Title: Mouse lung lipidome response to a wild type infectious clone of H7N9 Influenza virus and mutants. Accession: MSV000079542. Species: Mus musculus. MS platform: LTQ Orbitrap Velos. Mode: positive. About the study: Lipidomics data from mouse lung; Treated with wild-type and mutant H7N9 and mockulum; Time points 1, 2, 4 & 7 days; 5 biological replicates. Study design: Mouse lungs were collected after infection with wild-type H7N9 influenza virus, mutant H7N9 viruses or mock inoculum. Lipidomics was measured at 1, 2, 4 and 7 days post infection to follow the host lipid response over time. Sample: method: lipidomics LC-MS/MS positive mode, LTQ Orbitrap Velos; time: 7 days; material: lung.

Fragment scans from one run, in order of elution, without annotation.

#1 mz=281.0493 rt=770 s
Product m/z | abundance
----- | -----
281.050 | 100
265.019 | 13
266.998 | 3
221.139 | 2
179.092 | 1

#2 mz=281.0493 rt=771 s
Product m/z | abundance
----- | -----
263.225 | 100
245.253 | 21
235.237 | 10
207.202 | 8
221.206 | 7
264.029 | 7
237.217 | 6
239.197 | 5
262.261 | 5
123.124 | 5
155.184 | 4
137.138 | 4

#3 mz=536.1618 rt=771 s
Product m/z | abundance
----- | -----
299.060 | 100
281.050 | 79
149.044 | 58
415.035 | 46
184.072 | 23
344.974 | 21
359.027 | 17
167.055 | 13
221.083 | 13
223.062 | 11
341.016 | 10
239.094 | 6
326.964 | 6
147.065 | 4

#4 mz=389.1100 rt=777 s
Product m/z | abundance
----- | -----
371.309 | 100
333.210 | 65
344.273 | 50
326.109 | 22
332.223 | 21
259.140 | 17
279.085 | 16
343.303 | 16
297.129 | 12
217.151 | 11
166.879 | 10
372.225 | 10
357.177 | 10
370.359 | 9

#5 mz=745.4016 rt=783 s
Product m/z | abundance
----- | -----
603.393 | 100
601.371 | 34
201.099 | 31
599.421 | 13
713.436 | 9
539.387 | 6
504.368 | 6
297.273 | 5
242.159 | 4

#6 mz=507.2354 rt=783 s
Product m/z | abundance
----- | -----
146.981 | 100
383.253 | 19
195.002 | 18
361.272 | 15
463.220 | 12
184.072 | 10
176.990 | 9
313.272 | 8
121.101 | 4

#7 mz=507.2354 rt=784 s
Product m/z | abundance
----- | -----
414.986 | 100
383.286 | 94
489.412 | 87
488.446 | 38
462.435 | 27
408.293 | 23
449.260 | 20
195.102 | 19
490.338 | 17
400.079 | 17
461.767 | 16
447.224 | 16
463.564 | 15
419.274 | 15

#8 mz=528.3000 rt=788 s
Product m/z | abundance
----- | -----
510.268 | 100
387.257 | 29
385.249 | 7
386.244 | 5

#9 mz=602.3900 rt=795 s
Product m/z | abundance
----- | -----
544.397 | 100
585.542 | 30
584.446 | 27
542.420 | 22
517.471 | 16
543.354 | 16
518.449 | 6
539.515 | 5
504.545 | 5
503.299 | 4

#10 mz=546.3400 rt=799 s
Product m/z | abundance
----- | -----
528.375 | 100
527.396 | 52
183.981 | 26
529.394 | 20
185.002 | 10
485.244 | 9
186.014 | 4

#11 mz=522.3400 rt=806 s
Product m/z | abundance
----- | -----
504.354 | 100
503.388 | 87
184.007 | 35
184.986 | 14
186.041 | 6

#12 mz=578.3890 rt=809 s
Product m/z | abundance
----- | -----
520.445 | 100
479.280 | 66
560.412 | 37
515.401 | 17
561.442 | 17
184.011 | 16
504.347 | 9
265.244 | 8
519.518 | 8
533.561 | 8
569.529 | 8
542.470 | 7
521.397 | 7
546.467 | 7

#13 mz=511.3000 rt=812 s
Product m/z | abundance
----- | -----
493.322 | 100
466.391 | 95
444.455 | 45
465.442 | 45
475.433 | 32
494.356 | 24
339.358 | 22
452.503 | 18
451.086 | 18
453.405 | 15
492.542 | 14
437.463 | 12
311.286 | 10
195.027 | 10

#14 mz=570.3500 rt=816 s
Product m/z | abundance
----- | -----
552.366 | 100
184.031 | 75
553.438 | 20
509.216 | 12
385.245 | 8
525.449 | 5

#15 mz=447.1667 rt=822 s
Product m/z | abundance
----- | -----
335.136 | 100
391.082 | 89
431.100 | 31
279.033 | 19
271.161 | 19
258.956 | 14
223.000 | 10
215.078 | 10
289.112 | 8
141.056 | 6
241.093 | 6

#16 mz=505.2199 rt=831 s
Product m/z | abundance
----- | -----
487.347 | 100
488.316 | 57
445.332 | 24
364.314 | 16
444.327 | 9
362.390 | 9
273.196 | 8
446.292 | 7
283.060 | 7
486.436 | 6
488.991 | 5
460.446 | 5
485.256 | 4

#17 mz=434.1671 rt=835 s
Product m/z | abundance
----- | -----
98.984 | 100
210.948 | 9
208.953 | 8
429.987 | 6
99.043 | 6
145.098 | 5
375.115 | 5
107.085 | 5
111.012 | 5
148.173 | 4
169.085 | 4
227.943 | 4
168.011 | 4
116.991 | 4

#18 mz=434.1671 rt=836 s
Product m/z | abundance
----- | -----
388.981 | 100
322.979 | 38
416.350 | 31
320.872 | 18
371.240 | 18
417.285 | 15
321.885 | 14
297.045 | 14
415.389 | 12
324.887 | 10
353.237 | 9
375.372 | 7
346.090 | 6
399.226 | 6

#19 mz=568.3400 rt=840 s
Product m/z | abundance
----- | -----
184.072 | 100
104.106 | 52
568.335 | 26
550.325 | 11

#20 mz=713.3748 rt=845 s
Product m/z | abundance
----- | -----
571.310 | 100
569.280 | 48
201.037 | 44
567.294 | 20
297.142 | 9
197.026 | 5
199.087 | 5

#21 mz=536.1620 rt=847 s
Product m/z | abundance
----- | -----
299.060 | 100
281.050 | 82
149.044 | 59
415.034 | 43
344.974 | 24
184.072 | 22
359.027 | 15
221.083 | 12
167.054 | 12
341.016 | 12
104.107 | 11
223.062 | 11
239.093 | 6
326.964 | 5

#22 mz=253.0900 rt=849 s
Product m/z | abundance
----- | -----
235.146 | 100
210.969 | 50
195.013 | 35
217.169 | 27
193.099 | 13
207.171 | 10
197.070 | 10
169.014 | 7
177.139 | 6
151.046 | 5
179.073 | 5
141.060 | 5

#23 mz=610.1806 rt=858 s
Product m/z | abundance
----- | -----
355.068 | 100
285.008 | 38
221.083 | 30
184.072 | 26
299.060 | 21
149.044 | 20
281.049 | 17
239.093 | 14
400.983 | 11
415.034 | 9
344.974 | 7
266.997 | 6
418.993 | 6

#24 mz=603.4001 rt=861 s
Product m/z | abundance
----- | -----
545.377 | 100
503.415 | 12
585.480 | 8
544.639 | 6
319.232 | 5
518.176 | 5
543.237 | 4

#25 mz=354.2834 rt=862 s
Product m/z | abundance
----- | -----
103.053 | 100
175.018 | 81
337.198 | 39
336.332 | 11
266.967 | 8
309.301 | 5

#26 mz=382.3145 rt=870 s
Product m/z | abundance
----- | -----
103.037 | 100
175.029 | 65
364.329 | 44
337.252 | 35
365.258 | 11
324.044 | 11
322.216 | 9
347.353 | 6
294.202 | 5
298.092 | 5
340.200 | 4

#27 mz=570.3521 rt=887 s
Product m/z | abundance
----- | -----
552.391 | 100
553.449 | 41
184.027 | 41
385.265 | 11
507.423 | 4

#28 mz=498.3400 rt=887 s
Product m/z | abundance
----- | -----
184.072 | 100
185.076 | 40
186.077 | 29
104.106 | 6

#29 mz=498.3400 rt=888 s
Product m/z | abundance
----- | -----
480.371 | 100
184.023 | 73
185.026 | 38
186.019 | 26
479.409 | 4

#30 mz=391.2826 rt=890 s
Product m/z | abundance
----- | -----
279.101 | 100
148.980 | 89
113.079 | 34
261.045 | 24
166.989 | 22
373.297 | 7

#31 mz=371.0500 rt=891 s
Product m/z | abundance
----- | -----
195.035 | 100
116.967 | 15
329.005 | 11
310.995 | 9
268.948 | 8
371.052 | 6
355.068 | 6
285.008 | 5
353.041 | 4

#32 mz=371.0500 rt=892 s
Product m/z | abundance
----- | -----
355.058 | 100
328.958 | 34
259.133 | 23
353.014 | 14
194.973 | 10
241.059 | 8
129.099 | 6
146.994 | 6
311.093 | 4
294.949 | 4

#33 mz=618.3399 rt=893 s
Product m/z | abundance
----- | -----
549.307 | 100
305.953 | 80
601.359 | 33
600.271 | 16
547.041 | 16
573.421 | 12
504.301 | 9
412.282 | 9
306.931 | 9
530.375 | 9
141.067 | 7
535.373 | 5
343.122 | 5
550.163 | 4

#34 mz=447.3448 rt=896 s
Product m/z | abundance
----- | -----
431.132 | 100
289.097 | 41
141.100 | 33
307.207 | 17
391.211 | 15
429.384 | 13
85.104 | 10
353.314 | 7
430.235 | 6

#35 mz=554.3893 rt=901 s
Product m/z | abundance
----- | -----
509.457 | 100
496.372 | 92
536.269 | 43
537.455 | 22
491.433 | 18
413.334 | 15
327.287 | 11
473.391 | 9
456.340 | 7
284.021 | 5
519.515 | 5
437.366 | 5
463.434 | 4

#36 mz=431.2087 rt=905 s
Product m/z | abundance
----- | -----
431.208 | 100
98.984 | 71
225.042 | 44
225.066 | 18
95.025 | 16
161.071 | 14
361.023 | 11
208.951 | 10
337.190 | 7
140.986 | 7
343.014 | 6
311.293 | 6
210.948 | 5
161.095 | 4

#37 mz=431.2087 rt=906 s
Product m/z | abundance
----- | -----
320.891 | 100
343.017 | 66
318.862 | 48
224.977 | 45
413.280 | 18
342.103 | 12
375.240 | 12
341.040 | 12
237.103 | 11
311.356 | 11
208.946 | 10
344.144 | 8
337.228 | 8
386.247 | 7

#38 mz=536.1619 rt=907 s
Product m/z | abundance
----- | -----
299.060 | 100
281.050 | 76
149.044 | 56
415.034 | 46
344.974 | 23
359.026 | 17
223.062 | 12
221.083 | 12
167.054 | 12
341.016 | 12
326.964 | 6
239.093 | 6
195.001 | 6
147.065 | 5

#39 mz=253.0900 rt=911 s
Product m/z | abundance
----- | -----
235.123 | 100
211.017 | 60
195.009 | 45
207.248 | 16
217.133 | 15
193.005 | 12
123.085 | 9
151.105 | 7
235.833 | 6
197.124 | 6
165.149 | 6
137.134 | 5
177.070 | 5
109.090 | 4

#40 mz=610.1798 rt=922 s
Product m/z | abundance
----- | -----
285.008 | 100
355.068 | 72
221.083 | 51
149.044 | 49
184.072 | 46
299.060 | 45
281.050 | 37
239.093 | 28
400.982 | 24
344.974 | 16
418.993 | 15
266.997 | 15
167.054 | 9
225.042 | 8

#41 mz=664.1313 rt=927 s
Product m/z | abundance
----- | -----
608.548 | 100
646.397 | 95
647.439 | 94
607.399 | 88
479.444 | 75
518.490 | 60
621.509 | 48
645.686 | 33
604.926 | 29
184.014 | 26
542.843 | 21
589.461 | 18
565.481 | 17
566.559 | 16

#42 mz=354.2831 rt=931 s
Product m/z | abundance
----- | -----
103.045 | 100
175.041 | 68
337.208 | 36
336.292 | 11
266.978 | 10
309.109 | 6

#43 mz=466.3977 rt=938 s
Product m/z | abundance
----- | -----
434.395 | 100
421.358 | 96
448.371 | 40
449.242 | 37
435.477 | 26
334.318 | 18
155.108 | 10
403.316 | 10
420.665 | 9
239.146 | 9
450.350 | 6
385.398 | 5
410.124 | 5
335.197 | 5

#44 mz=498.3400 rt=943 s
Product m/z | abundance
----- | -----
184.072 | 100
104.106 | 48
185.076 | 39
186.077 | 30
498.343 | 19
105.110 | 14
480.332 | 10

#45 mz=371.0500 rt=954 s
Product m/z | abundance
----- | -----
355.106 | 100
329.008 | 28
259.179 | 14
330.209 | 10
353.163 | 7
195.002 | 6
311.149 | 5
129.075 | 4

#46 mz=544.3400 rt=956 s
Product m/z | abundance
----- | -----
146.981 | 100
184.072 | 86
339.287 | 61
485.261 | 49
104.106 | 37
544.333 | 10
361.270 | 4

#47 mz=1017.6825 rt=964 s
Product m/z | abundance
----- | -----
522.361 | 100
496.388 | 94
625.489 | 38
478.353 | 15
504.408 | 10
679.436 | 8
536.399 | 6
510.470 | 6

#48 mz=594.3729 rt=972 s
Product m/z | abundance
----- | -----
183.988 | 100
535.351 | 17
534.334 | 11

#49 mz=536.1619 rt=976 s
Product m/z | abundance
----- | -----
299.060 | 100
281.050 | 80
149.044 | 58
415.034 | 45
344.974 | 22
359.026 | 16
167.054 | 13
221.083 | 12
223.062 | 11
341.016 | 11
104.106 | 10
184.072 | 9
326.964 | 7
239.093 | 6

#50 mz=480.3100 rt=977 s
Product m/z | abundance
----- | -----
421.260 | 100
420.257 | 73
163.015 | 32
124.999 | 19
164.018 | 12
181.025 | 11
419.252 | 9
184.072 | 9
165.019 | 6
182.029 | 5

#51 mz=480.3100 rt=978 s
Product m/z | abundance
----- | -----
339.307 | 100
420.270 | 17
462.313 | 14
421.266 | 9

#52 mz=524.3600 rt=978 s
Product m/z | abundance
----- | -----
184.072 | 100
185.076 | 17
186.077 | 11
104.106 | 10

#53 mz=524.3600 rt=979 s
Product m/z | abundance
----- | -----
506.374 | 100
184.017 | 90
185.003 | 27
505.416 | 19
185.995 | 16
479.360 | 8
339.271 | 7
507.420 | 6
461.161 | 4
478.456 | 4

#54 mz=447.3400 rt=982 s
Product m/z | abundance
----- | -----
431.082 | 100
289.057 | 43
141.075 | 31
307.260 | 14
429.301 | 14
430.243 | 7
99.135 | 6
343.139 | 5

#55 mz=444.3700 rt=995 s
Product m/z | abundance
----- | -----
385.331 | 100
367.309 | 65
399.254 | 53
426.354 | 44
381.299 | 42
144.980 | 39
427.398 | 29
265.237 | 27
283.248 | 26
363.356 | 19
239.114 | 18
386.313 | 17
297.250 | 12
269.248 | 11

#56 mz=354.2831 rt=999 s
Product m/z | abundance
----- | -----
103.037 | 100
175.084 | 81
337.221 | 39
336.352 | 12
266.951 | 11
309.240 | 5

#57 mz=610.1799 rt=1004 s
Product m/z | abundance
----- | -----
285.008 | 100
355.068 | 93
184.072 | 61
221.083 | 57
299.060 | 44
149.044 | 43
281.049 | 32
239.094 | 27
400.982 | 26
418.993 | 18
344.974 | 15
266.998 | 14
167.054 | 11
415.033 | 8

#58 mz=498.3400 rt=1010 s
Product m/z | abundance
----- | -----
480.385 | 100
437.212 | 24
184.031 | 18
479.399 | 11
185.032 | 7
104.054 | 6
186.076 | 6
478.379 | 5
481.340 | 4

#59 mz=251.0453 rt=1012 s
Product m/z | abundance
----- | -----
233.172 | 100
175.043 | 32
215.232 | 31
191.157 | 21
209.160 | 19
195.070 | 12
177.181 | 10
193.085 | 9
205.167 | 9
121.147 | 8
223.217 | 8
149.126 | 8
135.118 | 7
95.082 | 7

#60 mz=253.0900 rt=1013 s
Product m/z | abundance
----- | -----
235.120 | 100
210.977 | 67
195.003 | 29
193.052 | 19
217.191 | 19
207.233 | 17
197.106 | 13
151.071 | 6
235.963 | 6
174.956 | 6
179.145 | 5
123.073 | 5
169.069 | 4
225.052 | 4

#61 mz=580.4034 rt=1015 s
Product m/z | abundance
----- | -----
183.988 | 100
522.486 | 35
562.375 | 19
439.303 | 15
535.451 | 14
517.411 | 7
524.191 | 6
520.369 | 6
482.543 | 4

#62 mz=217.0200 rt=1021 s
Product m/z | abundance
----- | -----
157.151 | 100
176.030 | 84
199.170 | 84
173.097 | 81
155.116 | 79
175.084 | 41
129.096 | 16
158.047 | 15
200.143 | 14
181.135 | 10
161.178 | 7
132.925 | 6
115.063 | 5
171.111 | 5

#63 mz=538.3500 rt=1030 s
Product m/z | abundance
----- | -----
520.520 | 100
521.223 | 72
505.126 | 34
184.069 | 34
397.336 | 19
283.125 | 9
281.064 | 7
480.435 | 6
282.066 | 5

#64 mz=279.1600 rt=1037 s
Product m/z | abundance
----- | -----
205.007 | 100
261.165 | 35
148.973 | 20
167.008 | 14
243.125 | 10
233.173 | 5
237.225 | 5

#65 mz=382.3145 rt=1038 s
Product m/z | abundance
----- | -----
364.288 | 100
103.086 | 84
175.067 | 61
337.162 | 42
365.285 | 20
319.109 | 12
322.242 | 11
324.328 | 7
323.309 | 4

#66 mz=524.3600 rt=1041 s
Product m/z | abundance
----- | -----
184.072 | 100
463.217 | 60
104.106 | 44
185.076 | 34
186.077 | 24
167.979 | 17
524.358 | 17
105.110 | 13
506.348 | 6
481.226 | 5

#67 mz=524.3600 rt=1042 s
Product m/z | abundance
----- | -----
505.425 | 100
506.393 | 86
184.059 | 35
463.284 | 18
185.064 | 11
507.054 | 6

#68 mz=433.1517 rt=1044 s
Product m/z | abundance
----- | -----
335.192 | 100
377.100 | 99
321.023 | 36
279.127 | 31
271.210 | 14
215.139 | 10
322.919 | 9
244.977 | 8
223.020 | 6
415.329 | 4

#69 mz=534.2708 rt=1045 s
Product m/z | abundance
----- | -----
433.155 | 100
478.219 | 31
489.235 | 14
433.780 | 5

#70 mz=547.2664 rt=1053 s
Product m/z | abundance
----- | -----
529.465 | 100
530.459 | 64
491.202 | 31
528.707 | 22
487.368 | 22
442.222 | 15
502.254 | 14
362.369 | 12
484.428 | 11
489.385 | 11
445.414 | 11
486.374 | 9
488.362 | 8
407.166 | 8

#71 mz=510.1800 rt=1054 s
Product m/z | abundance
----- | -----
464.982 | 100
447.116 | 60
373.080 | 27
492.386 | 27
184.007 | 22
299.070 | 10
225.002 | 6
148.956 | 5
222.989 | 5
297.010 | 5
371.056 | 5
372.152 | 5

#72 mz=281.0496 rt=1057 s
Product m/z | abundance
----- | -----
263.202 | 100
221.168 | 47
264.238 | 27
245.218 | 22
246.254 | 10
223.065 | 7
165.101 | 6
207.081 | 5
253.282 | 5
197.236 | 5
239.127 | 4
199.233 | 4

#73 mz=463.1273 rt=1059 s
Product m/z | abundance
----- | -----
171.137 | 100
113.095 | 64
148.877 | 36
100.112 | 33
371.894 | 31
109.102 | 28
158.903 | 27
418.711 | 26
445.729 | 24

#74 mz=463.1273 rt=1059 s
Product m/z | abundance
----- | -----
447.190 | 100
419.282 | 33
446.522 | 27
113.125 | 12
307.248 | 10
445.355 | 8
401.315 | 5

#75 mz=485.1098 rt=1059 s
Product m/z | abundance
----- | -----
485.110 | 100
146.981 | 10
339.288 | 6
133.981 | 1
466.241 | 1
95.086 | 1
256.150 | 1
292.867 | 1
460.046 | 1
231.212 | 1
90.104 | 1

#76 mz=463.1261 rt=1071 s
Product m/z | abundance
----- | -----
446.172 | 100
445.474 | 21
444.336 | 10
405.194 | 5

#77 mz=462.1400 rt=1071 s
Product m/z | abundance
----- | -----
359.028 | 100
341.016 | 52
429.090 | 35
100.111 | 30
308.294 | 24
290.282 | 24
149.044 | 22
341.303 | 17
155.009 | 13
145.981 | 12
184.814 | 12
246.189 | 12
377.077 | 11
420.043 | 11

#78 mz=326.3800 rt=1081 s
Product m/z | abundance
----- | -----
250.968 | 100
308.265 | 70
281.258 | 44
309.245 | 32
267.205 | 20
284.153 | 20
174.953 | 15
163.170 | 11
266.175 | 10
282.052 | 8
290.213 | 8
268.122 | 8
212.129 | 6
152.094 | 6

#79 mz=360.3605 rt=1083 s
Product m/z | abundance
----- | -----
240.250 | 100
119.089 | 55
315.215 | 14
343.317 | 11
297.202 | 10
342.228 | 8
241.233 | 8
242.291 | 4

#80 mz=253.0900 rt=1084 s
Product m/z | abundance
----- | -----
235.189 | 100
211.144 | 45
195.062 | 30
217.223 | 19
207.226 | 14
193.094 | 10
197.163 | 9
175.132 | 8
123.065 | 6
177.084 | 6
236.260 | 5

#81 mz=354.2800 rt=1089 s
Product m/z | abundance
----- | -----
103.081 | 100
175.105 | 78
267.005 | 35
337.266 | 35
309.255 | 5

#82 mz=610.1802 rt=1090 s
Product m/z | abundance
----- | -----
355.068 | 100
285.008 | 28
221.083 | 24
299.060 | 19
149.044 | 16
281.050 | 14
239.093 | 12
400.982 | 11
415.034 | 10
184.072 | 6
418.993 | 6
344.974 | 5
266.998 | 4

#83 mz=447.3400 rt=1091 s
Product m/z | abundance
----- | -----
361.024 | 100
343.014 | 72
259.011 | 71
149.044 | 55
147.116 | 36
326.984 | 24
391.106 | 24
149.022 | 23
151.041 | 19
373.208 | 18
359.027 | 15
177.030 | 15
360.025 | 14
342.014 | 13

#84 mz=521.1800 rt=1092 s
Product m/z | abundance
----- | -----
184.072 | 100
104.106 | 50
185.075 | 9
502.323 | 8
100.112 | 5
461.250 | 5
105.110 | 4

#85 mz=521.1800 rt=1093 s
Product m/z | abundance
----- | -----
502.456 | 100
503.405 | 90
184.022 | 40
460.971 | 26
476.310 | 20
463.316 | 17
504.372 | 15
512.817 | 12
462.277 | 9
401.290 | 9
475.283 | 9
505.252 | 9
485.398 | 8
459.343 | 7

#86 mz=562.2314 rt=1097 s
Product m/z | abundance
----- | -----
544.330 | 100
421.454 | 77
504.417 | 64
461.334 | 52
502.322 | 44
463.249 | 26
390.301 | 22
499.415 | 21
517.432 | 19
518.539 | 18
221.924 | 18
554.285 | 17
526.404 | 14
464.521 | 13

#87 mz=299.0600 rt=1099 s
Product m/z | abundance
----- | -----
185.126 | 100
249.037 | 95
95.085 | 61
199.072 | 59
281.192 | 56
253.170 | 44
207.938 | 42
214.899 | 36

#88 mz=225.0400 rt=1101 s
Product m/z | abundance
----- | -----
207.129 | 100
209.024 | 66
183.129 | 37
189.154 | 23
197.225 | 17
179.180 | 17
209.814 | 9
165.184 | 8
151.136 | 8
123.162 | 8
208.035 | 7
141.055 | 6
95.077 | 5
169.168 | 5

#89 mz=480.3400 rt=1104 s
Product m/z | abundance
----- | -----
462.294 | 100
339.255 | 32
240.025 | 14
104.070 | 13
273.052 | 10
435.360 | 8
180.911 | 7
273.944 | 6
463.237 | 5
419.286 | 4
417.282 | 4

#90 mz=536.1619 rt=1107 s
Product m/z | abundance
----- | -----
299.060 | 100
281.049 | 75
149.044 | 70
344.974 | 36
184.072 | 24
173.080 | 18
167.054 | 15
415.034 | 13
359.026 | 13
221.083 | 12
326.963 | 9
225.041 | 9
320.293 | 8
341.016 | 8

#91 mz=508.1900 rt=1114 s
Product m/z | abundance
----- | -----
463.074 | 100
445.145 | 77
371.124 | 37
297.123 | 21
490.434 | 18
223.088 | 13
149.007 | 12
167.041 | 9
421.321 | 8
461.919 | 6
489.437 | 6
367.305 | 5
450.469 | 4
